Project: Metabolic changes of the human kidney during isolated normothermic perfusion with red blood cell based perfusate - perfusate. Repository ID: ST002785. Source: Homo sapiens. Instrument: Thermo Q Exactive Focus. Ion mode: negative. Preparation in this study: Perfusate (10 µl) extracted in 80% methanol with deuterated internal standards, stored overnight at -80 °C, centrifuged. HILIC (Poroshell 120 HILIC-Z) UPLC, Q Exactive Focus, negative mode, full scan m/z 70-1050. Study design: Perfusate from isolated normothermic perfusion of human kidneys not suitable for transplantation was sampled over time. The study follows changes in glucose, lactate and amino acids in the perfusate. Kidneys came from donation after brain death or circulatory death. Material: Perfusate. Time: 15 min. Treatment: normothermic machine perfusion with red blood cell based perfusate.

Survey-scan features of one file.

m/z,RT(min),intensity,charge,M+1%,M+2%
151.042,5.37,5.2e4,-,-,-
105.019,5.37,5.1e4,-,-,-
89.047,5.38,2.9e5,-,-,-
258.996,5.38,4.0e4,-,-,-
202.041,5.39,1.2e5,-,-,-
148.980,5.39,1.6e5,-,-,-
349.074,5.39,1.6e5,-,-,-
92.034,5.39,4.1e4,-,-,-
207.139,5.39,3.4e4,-,-,-
188.049,5.40,8.9e4,-,-,-
186.972,5.40,6.1e4,-,-,-
255.993,5.41,3.4e4,-,-,-
180.078,5.41,5.3e4,-,-,-
289.985,5.41,3.5e4,-,-,-
167.837,5.42,1.2e5,-,-,-
292.923,5.42,4.9e4,-,-,-
185.154,5.42,3.7e4,-,-,-
201.122,5.43,1.0e5,-,-,-
161.913,5.43,2.4e5,-,-,-
114.024,5.43,6.2e4,-,-,-
139.016,5.44,3.2e4,-,-,-
161.072,5.46,4.8e4,-,-,-
214.946,5.46,1.3e5,-,-,-
172.088,5.46,1.3e5,-,-,-
270.975,5.46,6.7e4,-,-,-
126.998,5.46,4.6e4,-,-,-
180.059,5.47,2.3e5,-,-,-
135.027,5.47,1.5e5,-,-,-
192.998,5.47,5.0e4,-,-,-
213.949,5.47,4.2e4,-,-,-
186.974,5.47,6.2e4,-,-,-
187.001,5.47,5.1e4,-,-,-
211.008,5.47,4.5e4,-,-,-
194.993,5.48,3.7e4,-,-,-
118.005,5.48,5.3e4,-,-,-
217.012,5.49,1.3e5,-,-,-
71.014,5.49,5.0e4,-,-,-
172.030,5.50,6.5e4,-,-,-
105.019,5.50,4.1e4,-,-,-
288.986,5.50,2.5e5,-,-,-
243.968,5.50,1.0e5,-,-,-
221.012,5.50,8.8e4,-,-,-
235.120,5.50,6.5e4,-,-,-
164.091,5.50,5.2e4,-,-,-
134.030,5.50,3.8e4,-,-,-
171.085,5.50,3.4e4,-,-,-
253.119,5.52,7.1e4,-,-,-
172.018,5.52,3.1e4,-,-,-
231.048,5.52,3.6e4,-,-,-
387.003,5.52,3.4e4,-,-,-
149.108,5.53,2.8e5,1,12,-
169.834,5.53,1.5e5,-,-,-
313.051,5.53,7.9e4,-,-,-
179.034,5.53,4.8e4,-,-,-
148.096,5.54,1.1e5,-,-,-
276.135,5.54,5.4e4,-,-,-
224.104,5.54,3.3e4,-,-,-
84.009,5.54,2.7e5,-,-,-
174.002,5.56,2.6e5,-,-,-
287.989,5.56,6.5e4,-,-,-
205.052,5.56,6.4e4,-,-,-
207.048,5.56,3.2e4,-,-,-
251.115,5.56,8.2e4,-,-,-
194.093,5.56,6.1e4,-,-,-
147.056,5.57,4.0e4,-,-,-
213.004,5.58,8.9e4,-,-,-
167.837,5.59,1.3e5,-,-,-
171.831,5.59,8.1e4,-,-,-
925.704,5.59,6.3e4,-,-,-
239.103,5.59,6.2e4,-,-,-
132.035,5.59,5.5e4,-,-,-
181.060,5.59,5.2e4,-,-,-
156.056,5.60,3.4e4,-,-,-
92.034,5.61,4.3e4,-,-,-
91.031,5.61,4.2e4,-,-,-
89.007,5.61,4.7e4,-,-,-
71.014,5.63,4.1e4,-,-,-
314.982,5.63,3.2e4,-,-,-
333.131,5.63,4.2e4,-,-,-
89.007,5.64,6.8e4,-,-,-
152.035,5.64,3.1e4,-,-,-
89.048,5.65,2.4e5,-,-,-
183.097,5.65,5.5e4,-,-,-
114.024,5.65,6.0e4,-,-,-
89.002,5.66,3.0e5,-,-,-
92.034,5.66,4.3e4,-,-,-
141.923,5.68,3.2e4,-,-,-
89.046,5.69,2.8e5,-,-,-
89.047,5.71,3.0e5,-,-,-
145.077,5.71,1.4e5,-,-,-
186.923,5.71,5.1e4,-,-,-
275.056,5.71,3.4e4,-,-,-
151.061,5.71,8.7e4,-,-,-
105.019,5.71,4.4e4,-,-,-
150.002,5.71,3.3e4,-,-,-
151.042,5.72,5.0e4,-,-,-
89.002,5.73,2.4e5,-,-,-
186.975,5.73,5.0e4,-,-,-
319.152,5.73,4.5e4,-,-,-
499.119,5.73,3.1e4,-,-,-
